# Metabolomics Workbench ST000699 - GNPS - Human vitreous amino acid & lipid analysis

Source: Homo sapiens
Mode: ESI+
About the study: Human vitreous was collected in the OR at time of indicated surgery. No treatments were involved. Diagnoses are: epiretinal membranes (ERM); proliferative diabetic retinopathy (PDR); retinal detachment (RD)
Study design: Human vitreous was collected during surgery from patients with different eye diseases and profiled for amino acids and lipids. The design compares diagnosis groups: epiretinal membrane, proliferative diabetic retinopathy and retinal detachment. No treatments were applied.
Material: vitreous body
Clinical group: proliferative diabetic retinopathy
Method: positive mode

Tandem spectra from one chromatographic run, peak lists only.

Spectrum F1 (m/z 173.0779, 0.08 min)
69.9583 : 16
71.9372 : 20
112.9122 : 11
112.9618 : 4
113.9444 : 100
130.0541 : 4
131.9536 : 22
154.9675 : 87
155.0714 : 7
156.0570 : 4

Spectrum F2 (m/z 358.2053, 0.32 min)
89.0555 : 10
98.9701 : 4
103.0337 : 16
133.0801 : 13
147.0596 : 6
177.1021 : 5
219.1055 : 6
256.9507 : 48
274.9583 : 20
295.1559 : 9
323.1523 : 5
341.0759 : 81
341.1631 : 100

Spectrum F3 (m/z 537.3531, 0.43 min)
281.0548 : 2
281.1177 : 2
434.1739 : 1
437.2083 : 2
449.0486 : 1
455.1969 : 1
477.1795 : 13
537.3539 : 100

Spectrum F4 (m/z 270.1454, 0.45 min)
55.0612 : 3
59.0650 : 7
71.0482 : 1
91.0639 : 2
103.1050 : 3
104.9913 : 8
107.0837 : 7
107.0920 : 1
111.0841 : 5
119.0853 : 8
135.0829 : 19
151.1056 : 2
187.9988 : 26
189.2372 : 2
193.1587 : 4
207.0774 : 2
235.1063 : 16
252.1935 : 10
253.1434 : 25
253.1998 : 12
270.1474 : 100

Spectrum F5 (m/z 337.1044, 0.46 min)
78.9592 : 2
138.9415 : 3
160.9029 : 3
167.1659 : 3
232.9645 : 3
239.0723 : 3
251.9627 : 4
255.0561 : 7
279.0348 : 4
337.1033 : 100

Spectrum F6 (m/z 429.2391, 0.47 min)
105.0705 : 6
133.0594 : 7
173.0731 : 55
173.1082 : 8
325.1047 : 24
331.1568 : 16
346.9301 : 6
346.9826 : 17
347.1465 : 100
368.8846 : 11
412.1826 : 12

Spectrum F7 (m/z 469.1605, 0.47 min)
231.0995 : 5
261.1039 : 2
285.0122 : 5
332.1335 : 1
395.1010 : 5
396.1059 : 2
409.1577 : 14
452.1475 : 3
452.1718 : 30
469.1568 : 100

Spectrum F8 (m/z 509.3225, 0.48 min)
123.0920 : 24
261.1112 : 11
339.1145 : 6
344.9841 : 7
410.1664 : 6
425.1378 : 30
426.1355 : 10
427.1353 : 100
447.1216 : 29
509.3205 : 49

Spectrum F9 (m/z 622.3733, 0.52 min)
219.1749 : 100
387.1790 : 19
404.2051 : 5
622.3728 : 100

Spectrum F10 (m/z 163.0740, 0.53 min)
51.0272 : 10
77.0404 : 54
105.0351 : 100
145.0668 : 4
163.0775 : 86

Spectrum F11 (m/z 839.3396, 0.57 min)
425.1369 : 29
453.1675 : 100
839.3344 : 15

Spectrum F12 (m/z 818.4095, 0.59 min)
119.0855 : 11
281.1381 : 6
387.1803 : 25
404.2070 : 14
415.2122 : 100
432.2388 : 49
818.4088 : 20

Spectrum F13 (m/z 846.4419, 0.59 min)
119.0862 : 13
135.0809 : 5
281.1392 : 12
415.2113 : 100
432.2377 : 40
846.4405 : 14

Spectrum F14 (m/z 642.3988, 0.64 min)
119.0868 : 20
135.0741 : 11
225.1949 : 13
227.1628 : 4
227.1979 : 14
228.1136 : 6
228.1562 : 6
228.2033 : 28
228.2707 : 9
415.2094 : 100
432.2460 : 19
642.3936 : 67

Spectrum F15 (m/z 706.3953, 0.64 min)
135.0791 : 8
219.1749 : 21
274.1803 : 19
292.1911 : 100
292.2268 : 15
292.2638 : 29
415.2128 : 37
416.2117 : 15
432.2351 : 23
437.1947 : 6
438.2029 : 23
453.1651 : 15
689.4743 : 8
706.3980 : 16

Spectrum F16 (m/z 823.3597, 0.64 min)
409.1613 : 17
437.1922 : 100
823.3720 : 27

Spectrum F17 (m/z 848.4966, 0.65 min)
119.0860 : 16
120.0892 : 7
135.0805 : 4
281.1388 : 7
282.1423 : 5
415.2123 : 71
416.2161 : 100
417.2194 : 67
432.2386 : 34
433.2425 : 47
434.2452 : 34

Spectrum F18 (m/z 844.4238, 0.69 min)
119.0849 : 14
279.1224 : 4
281.1368 : 6
395.1862 : 5
413.1950 : 24
415.2105 : 100
430.2194 : 28
432.2371 : 52
844.4336 : 22

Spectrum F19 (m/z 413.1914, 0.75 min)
107.0890 : 4
119.0875 : 21
129.0488 : 17
133.0647 : 100
135.0853 : 9
145.1016 : 5
279.1176 : 34
395.1777 : 16
413.1961 : 100

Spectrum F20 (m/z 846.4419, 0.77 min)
119.0861 : 11
281.1386 : 8
415.2108 : 100
432.2382 : 28
846.4418 : 9

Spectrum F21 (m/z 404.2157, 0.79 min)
175.0154 : 20
231.0774 : 4
275.0680 : 8
331.1312 : 77
387.1934 : 100
404.2198 : 5

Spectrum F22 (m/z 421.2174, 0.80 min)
153.0728 : 11
198.9652 : 1
240.9844 : 1
256.9713 : 1
256.9942 : 2
287.1474 : 22
338.9630 : 4
421.2207 : 100

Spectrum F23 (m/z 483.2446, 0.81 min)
69.0463 : 81
107.0883 : 3
119.0862 : 38
135.0804 : 12
414.1978 : 3
415.2118 : 58
423.2123 : 5
423.2290 : 6
483.2460 : 100

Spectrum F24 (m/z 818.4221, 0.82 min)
119.0854 : 4
331.1306 : 10
387.1936 : 100
404.2193 : 23
415.2127 : 42
432.2390 : 14
818.4242 : 16

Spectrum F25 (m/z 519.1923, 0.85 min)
119.0866 : 4
416.2144 : 8
437.1941 : 100
459.1757 : 26
519.1949 : 17

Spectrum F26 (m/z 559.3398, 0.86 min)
59.0634 : 10
89.0635 : 2
133.0873 : 2
231.0549 : 2
259.2297 : 1
355.2822 : 1
365.1290 : 2
409.1532 : 1
416.2623 : 2
437.1599 : 1
437.2006 : 2
497.2021 : 4
499.2074 : 10
503.1590 : 25
515.1364 : 2
542.4213 : 8
559.3368 : 100

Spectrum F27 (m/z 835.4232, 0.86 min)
421.2189 : 100
437.1936 : 35
835.4199 : 49

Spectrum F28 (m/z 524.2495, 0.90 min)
331.1305 : 12
377.0934 : 6
387.1927 : 7
395.1003 : 20
433.1523 : 7
450.1592 : 4
451.1633 : 100
507.2280 : 6

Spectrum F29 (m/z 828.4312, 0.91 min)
119.0855 : 15
263.1263 : 14
397.2007 : 100
414.2288 : 99
415.2104 : 20
432.2397 : 12
828.4312 : 18

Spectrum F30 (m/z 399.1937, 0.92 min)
83.0519 : 4
119.0850 : 15
175.0122 : 7
227.0467 : 9
235.1452 : 5
256.9642 : 11
257.0577 : 4
283.1107 : 4
287.0687 : 22
299.1597 : 7
338.9652 : 21
343.1299 : 100
399.1962 : 65
